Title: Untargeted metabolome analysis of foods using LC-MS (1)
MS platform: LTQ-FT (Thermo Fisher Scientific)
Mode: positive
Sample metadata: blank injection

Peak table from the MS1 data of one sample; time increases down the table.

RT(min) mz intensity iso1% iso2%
73.20 677.018 3.6e4 - -
73.20 560.320 3.6e4 - -
73.20 552.445 3.6e4 - -
73.20 253.079 3.4e4 - -
73.20 675.747 3.2e4 - -
73.20 424.959 2.9e4 - -
73.20 1125.865 2.5e4 - -
73.20 671.961 2.1e4 - -
73.20 482.099 1.7e4 - -
73.20 519.584 1.6e4 - -
73.20 368.299 1.5e4 - -
73.20 481.776 1.4e4 - -
73.20 847.134 1.2e4 - -
73.20 480.169 1.2e4 - -
73.20 519.959 1.1e4 - -
73.20 449.940 1.0e4 - -
73.20 448.538 9.3e3 - -
73.20 750.984 9.1e3 - -
73.20 517.592 8.8e3 - -
73.20 609.530 7.5e3 - -
73.20 253.093 7.5e3 - -
73.20 776.187 7.5e3 117 -
73.20 595.059 7.0e3 - -
73.23 563.831 2.9e4 - -
73.23 460.365 1.9e4 - -
73.23 1343.876 1.7e4 - -
73.23 559.449 1.7e4 - -
73.23 613.790 1.5e4 - -
73.23 520.336 1.1e4 - -
73.23 520.963 1.1e4 - -
73.23 611.602 8.9e3 - -
73.23 652.183 8.8e3 - -
73.23 253.072 6.3e3 - -
73.26 613.802 4.8e4 - -
73.26 552.424 3.5e4 - -
73.26 502.205 1.7e4 - -
73.26 552.414 1.5e4 - -
73.26 690.508 1.5e4 - -
73.26 527.071 8.7e3 - -
73.26 789.145 8.6e3 - -
73.26 849.062 6.3e3 - -
73.31 391.284 9.1e3 - -
73.31 324.207 9.0e3 - -
73.34 254.089 3.0e5 - -
73.34 613.837 3.5e4 - -
73.34 394.608 1.0e4 - -
73.34 502.233 1.0e4 - -
73.34 858.184 8.2e3 - -
73.34 413.233 6.3e3 - -
73.37 789.211 2.2e4 - -
73.37 552.452 1.4e4 - -
73.41 424.966 1.1e4 - -
73.41 394.612 9.3e3 - -
73.44 364.268 6.3e3 - -
73.52 613.802 1.1e4 - -
73.52 552.416 8.6e3 - -
73.83 324.207 9.3e3 27 -
73.92 341.250 6.6e3 - -
74.05 690.501 7.3e3 - -
74.05 613.782 6.6e3 - -
74.17 343.266 7.6e3 - -
74.17 426.288 6.6e3 - -
74.21 613.809 6.9e3 - -
74.30 341.250 6.8e3 26 -
74.39 690.545 7.9e3 - -
74.39 613.820 7.0e3 - -
74.39 343.266 6.4e3 27 -
74.45 690.498 8.3e3 - -
74.45 613.779 7.9e3 - -
74.51 690.517 7.9e3 - -
74.61 613.791 7.8e3 - -
74.64 690.509 8.1e3 - -
74.75 690.527 6.8e3 - -
74.75 613.803 6.6e3 - -
74.97 690.496 7.0e3 - -
75.09 613.787 7.2e3 - -
75.15 690.515 7.4e3 - -
75.24 324.207 9.3e3 - -
75.31 690.523 7.1e3 - -
75.34 341.250 7.5e3 24 -
75.34 613.796 6.6e3 - -
75.37 253.086 2.9e4 - -
75.61 613.805 7.4e3 - -
75.64 690.531 7.6e3 - -
75.77 613.813 7.0e3 - -
75.80 346.259 9.8e3 - -
75.87 690.545 7.2e3 - -
75.90 613.824 7.3e3 - -
76.03 253.086 2.4e4 19 -
76.12 690.523 7.3e3 - -
76.12 613.802 7.1e3 - -
76.22 253.086 2.1e4 - -
76.29 613.820 7.1e3 - -
76.32 327.271 6.4e3 - -
76.44 613.807 8.1e3 - -
76.48 690.526 7.0e3 - -
76.55 690.534 8.2e3 - -
76.65 346.259 9.4e3 20 -
76.72 253.086 1.9e4 - -
76.85 346.258 9.2e3 - -
76.85 324.207 8.6e3 - -
76.88 613.817 7.3e3 - -
76.91 832.505 8.4e3 53 14
76.95 613.787 7.4e3 - -
77.15 788.478 1.3e4 50 13
77.21 690.502 6.9e3 - -
77.38 744.453 1.8e4 45 14
77.41 378.285 6.5e3 - -
77.48 690.541 6.3e3 - -
77.48 613.813 6.3e3 - -
77.54 700.426 1.7e4 44 13
77.54 613.824 6.3e3 - -
77.71 690.520 7.7e3 - -
77.75 690.530 7.2e3 - -
77.78 656.400 1.6e4 32 -
77.82 613.796 7.3e3 - -
77.85 327.271 7.5e3 - -
77.92 690.550 7.5e3 - -
78.02 612.374 1.2e4 33 -
78.05 364.269 1.8e4 - -
78.05 253.086 1.3e4 17 -
78.09 311.222 7.2e3 16 -
78.19 690.538 7.5e3 - -
78.23 391.284 1.1e4 - -
78.26 690.521 7.5e3 - -
78.29 568.348 8.0e3 31 -
78.40 690.538 6.8e3 - -
78.50 327.271 7.5e3 - -
78.57 253.086 1.2e4 - -
78.64 690.514 7.2e3 - -
78.64 311.221 7.1e3 - -
78.68 690.528 7.5e3 - -
78.68 613.805 6.9e3 - -
78.78 690.500 7.1e3 - -
78.78 613.780 6.5e3 - -
78.85 253.086 1.1e4 - -
78.89 311.221 6.8e3 31 -
79.03 311.222 6.2e3 33 -
79.06 690.470 6.9e3 - -
79.13 690.507 7.5e3 - -
79.13 327.271 7.3e3 - -
79.33 253.086 9.6e3 - -
79.36 690.514 6.5e3 - -
79.36 613.792 6.2e3 - -
79.47 613.783 6.9e3 - -
79.50 690.498 7.2e3 - -
79.54 343.266 1.7e4 - -
79.54 613.778 7.1e3 - -
79.61 690.486 6.9e3 - -
79.61 613.769 6.8e3 - -
79.72 253.086 9.0e3 - -
79.75 690.526 6.4e3 - -
79.85 690.541 7.2e3 - -
79.85 613.813 6.7e3 - -
80.10 613.823 6.7e3 - -
80.14 327.271 8.7e3 - -
80.14 690.557 6.8e3 - -
80.17 346.259 9.5e3 20 -
80.17 613.833 6.7e3 - -
80.28 690.509 6.2e3 - -
80.31 613.806 6.8e3 - -
80.35 690.522 6.6e3 - -
80.49 253.086 7.9e3 23 -
80.63 253.086 7.6e3 24 -
80.63 690.550 6.8e3 - -
80.63 613.824 6.6e3 - -
80.66 324.207 8.5e3 20 -
80.73 613.840 7.2e3 - -
80.84 311.222 6.4e3 - -
80.88 253.086 7.6e3 20 -
80.88 690.540 6.6e3 - -
80.98 253.086 7.0e3 - -
81.01 613.844 6.2e3 - -
81.11 690.528 6.3e3 - -
81.18 613.821 7.2e3 - -
81.24 690.556 7.3e3 - -
81.24 613.826 6.7e3 - -
81.41 327.271 1.0e4 - -
81.41 613.833 7.0e3 - -
81.48 613.851 6.8e3 - -
81.58 613.811 8.3e3 - -
81.58 690.537 8.3e3 - -
81.61 327.271 9.6e3 24 -
81.61 789.181 6.2e3 - -
81.72 324.207 7.7e3 25 -
81.79 253.086 6.9e3 - -
81.79 311.222 6.5e3 - -
81.82 690.554 7.0e3 - -
81.96 297.242 6.4e3 - -
82.07 690.536 7.1e3 - -
82.11 374.363 1.1e4 22 -
82.38 613.806 7.8e3 - -
82.44 297.242 6.5e3 - -
82.44 613.813 6.2e3 - -
82.54 690.548 7.3e3 - -
82.61 613.821 7.3e3 - -
82.68 690.558 6.7e3 - -
82.74 613.798 7.0e3 - -
82.78 690.513 7.0e3 - -
82.81 297.242 7.1e3 21 -
83.00 297.242 6.7e3 33 -
83.06 426.288 7.7e3 - -
83.06 690.527 6.3e3 - -
83.10 364.269 6.4e3 - -
83.13 390.303 6.4e3 - -
83.16 613.815 7.3e3 - -
83.19 324.207 7.9e3 24 -
83.19 690.550 6.6e3 - -
83.19 381.243 6.2e3 20 -
83.22 376.288 1.6e4 - -
83.25 341.250 2.6e4 - -
83.25 327.271 1.0e4 - -
83.28 690.510 6.3e3 - -
83.28 613.791 6.2e3 - -
83.60 327.271 9.7e3 - -
83.70 690.546 7.9e3 - -
83.70 613.823 7.5e3 - -
83.76 690.556 6.7e3 - -
83.79 535.838 1.3e4 - -
83.79 512.272 6.8e3 20 -
83.86 297.242 7.9e3 22 -
83.86 324.207 7.1e3 - -
83.93 343.266 6.5e3 20 -
84.07 613.807 6.6e3 - -
84.19 690.516 6.7e3 - -
84.19 613.795 6.2e3 - -
84.26 535.838 1.5e4 - -
84.33 613.827 6.8e3 - -
84.84 613.830 6.5e3 - -
84.93 613.820 6.7e3 - -
84.93 613.811 6.7e3 - -
85.10 394.298 1.2e4 - -
85.17 613.833 6.7e3 - -
85.20 297.242 9.5e3 - -
85.26 327.271 1.1e4 - -
85.59 324.207 7.7e3 - -
85.65 327.271 1.1e4 - -
85.65 690.545 6.6e3 - -
85.82 690.535 6.5e3 - -
85.85 297.242 8.9e3 - -
86.03 690.521 6.9e3 - -
86.03 613.799 6.6e3 - -
86.21 690.552 6.5e3 - -
86.32 297.242 9.4e3 - -
86.32 324.207 7.4e3 - -
86.43 512.272 1.3e4 21 -
86.57 613.815 7.2e3 - -
86.57 690.539 7.1e3 - -
86.64 535.838 3.5e4 8 -
86.64 494.811 9.5e3 - -
86.74 297.242 9.5e3 - -
86.85 327.271 1.2e4 21 -
86.85 613.827 6.4e3 - -
86.88 690.554 6.6e3 - -
86.91 324.207 7.5e3 - -
86.95 613.836 6.6e3 - -
86.95 690.563 6.4e3 - -
87.08 324.207 8.6e3 - -
87.16 613.817 6.7e3 - -
87.23 297.242 1.1e4 - -
87.33 613.843 1.1e4 - -
87.33 424.972 6.5e3 - -
87.36 535.838 7.0e3 - -
87.72 613.814 6.5e3 - -
87.93 332.279 7.8e3 - -
88.11 690.526 6.5e3 - -
88.22 535.838 8.3e3 - -
88.75 936.568 6.8e3 70 24
88.86 613.803 6.3e3 - -
89.04 690.539 6.5e3 - -
89.08 892.541 1.5e4 56 16
89.36 535.838 7.3e3 - -
89.40 848.516 4.0e4 44 13
89.51 297.242 1.6e4 - -
89.58 332.279 1.0e4 20 -
89.66 804.488 4.7e4 40 11
89.69 787.463 7.3e3 44 -
89.73 458.278 6.4e3 - -
89.80 535.838 6.9e3 - -
89.88 297.242 1.6e4 23 -
89.98 760.463 4.6e4 43 11
90.02 690.509 7.1e3 - -
90.02 613.792 6.8e3 - -
90.31 716.436 4.0e4 41 10
90.65 512.272 8.6e3 20 -
90.68 672.410 2.5e4 44 12
90.90 324.207 7.0e3 - -
90.97 535.838 3.5e4 - -
90.97 628.384 1.9e4 39 8
90.97 512.273 9.2e3 - -
90.97 494.812 6.7e3 - -
90.97 690.524 6.2e3 - -
91.34 584.358 9.2e3 36 -
91.45 494.812 6.6e3 - -
91.45 613.795 6.5e3 - -
91.48 512.273 1.2e4 18 -
91.52 535.838 2.9e4 8 -
91.59 690.495 6.7e3 - -
91.59 613.775 6.3e3 - -
91.66 343.266 7.8e3 - -
91.70 536.264 1.0e4 24 -
91.74 522.249 1.0e4 34 -
91.74 613.802 6.3e3 - -
92.15 297.242 1.7e4 18 -
92.37 613.787 6.4e3 - -
92.57 690.524 6.9e3 - -
92.67 535.838 7.2e3 - -
92.71 297.242 1.5e4 - -
93.40 297.242 1.4e4 - -
94.49 458.278 8.0e3 20 -
95.01 690.535 6.8e3 - -
95.09 535.838 3.6e4 6 -
95.09 512.273 1.9e4 12 -
95.09 471.246 9.8e3 21 -
95.09 494.812 7.2e3 - -
95.09 533.843 7.0e3 - -
95.12 613.804 6.8e3 - -
95.38 297.242 1.3e4 - -
95.95 359.261 1.3e4 - -
96.14 1040.633 7.6e3 63 -
96.48 996.605 2.3e4 58 22
96.63 328.275 7.0e3 - -
96.74 952.579 4.2e4 57 -
96.89 328.275 8.5e3 11 -
96.89 403.233 6.6e3 20 -
96.99 908.552 5.8e4 50 15
97.12 653.536 9.6e3 39 -
97.25 327.271 5.1e4 17 -
97.31 864.526 5.7e4 49 15
97.37 297.242 9.4e3 23 -
97.54 820.499 4.2e4 49 13
97.69 559.281 1.6e4 33 6
97.69 297.242 8.4e3 - -
97.73 520.269 6.4e4 28 4
97.73 506.254 5.0e4 28 4
97.73 489.227 2.9e4 27 -
97.73 573.296 2.1e4 36 7
97.73 534.285 8.1e3 37 9
97.79 535.838 1.1e4 - -
97.86 776.473 3.5e4 50 11
98.09 732.447 2.5e4 41 -
98.23 688.421 1.4e4 - -
98.23 297.242 6.8e3 - -
98.37 689.425 6.3e3 25 -
98.47 463.131 1.2e4 28 20
98.51 480.157 1.5e4 9 19
98.51 644.395 8.3e3 37 10
98.54 445.120 2.3e4 26 18
99.11 535.838 1.4e4 - -
99.28 535.838 1.5e4 - -
99.52 613.800 6.2e3 - -
99.55 535.838 4.7e4 8 3
99.55 512.273 2.1e4 21 -
99.55 471.246 9.5e3 - -
99.58 494.812 8.7e3 - -
99.58 533.843 7.3e3 - -
99.58 613.816 6.9e3 - -
99.64 690.517 6.6e3 - -
100.03 653.572 7.0e3 37 -
100.07 283.263 7.0e3 19 -
100.10 667.607 6.5e3 25 -
100.20 614.484 9.8e3 42 -
100.20 283.263 7.9e3 - -
100.23 613.789 9.2e3 - -
100.23 422.293 6.5e3 - -
100.26 426.288 2.0e4 - -
100.26 613.800 8.9e3 - -
100.26 552.421 6.7e3 - -
100.29 760.464 8.1e3 47 -
100.32 570.458 1.7e4 32 -
100.32 408.278 1.1e4 - -
100.32 613.811 7.6e3 - -
100.35 613.823 9.2e3 - -
100.38 908.554 1.1e4 - -
100.38 454.283 8.9e3 - -
100.38 519.209 8.8e3 - -
100.38 789.165 6.6e3 - -
100.38 732.447 6.4e3 - -
100.41 584.474 7.6e3 - -
100.41 552.429 6.3e3 48 -
100.44 526.432 1.7e4 31 -
100.46 613.784 1.1e4 - -
100.46 690.502 1.0e4 - -
100.46 297.242 7.9e3 - -
100.46 789.141 7.6e3 - -
100.49 440.268 2.0e4 - -
100.55 562.070 8.4e3 - -
100.55 516.972 7.5e3 - -
100.58 482.405 1.4e4 - -
100.58 690.509 1.1e4 - -
100.58 789.149 8.0e3 - -
100.61 552.408 7.1e3 - -
100.64 472.258 9.0e3 - -
100.64 674.464 7.9e3 40 -
100.64 716.438 6.9e3 - -
100.67 458.278 1.5e4 - -
100.69 283.263 7.9e3 20 -
100.75 438.379 8.2e3 27 -
100.75 848.517 7.2e3 - -
100.75 297.242 6.7e3 - -
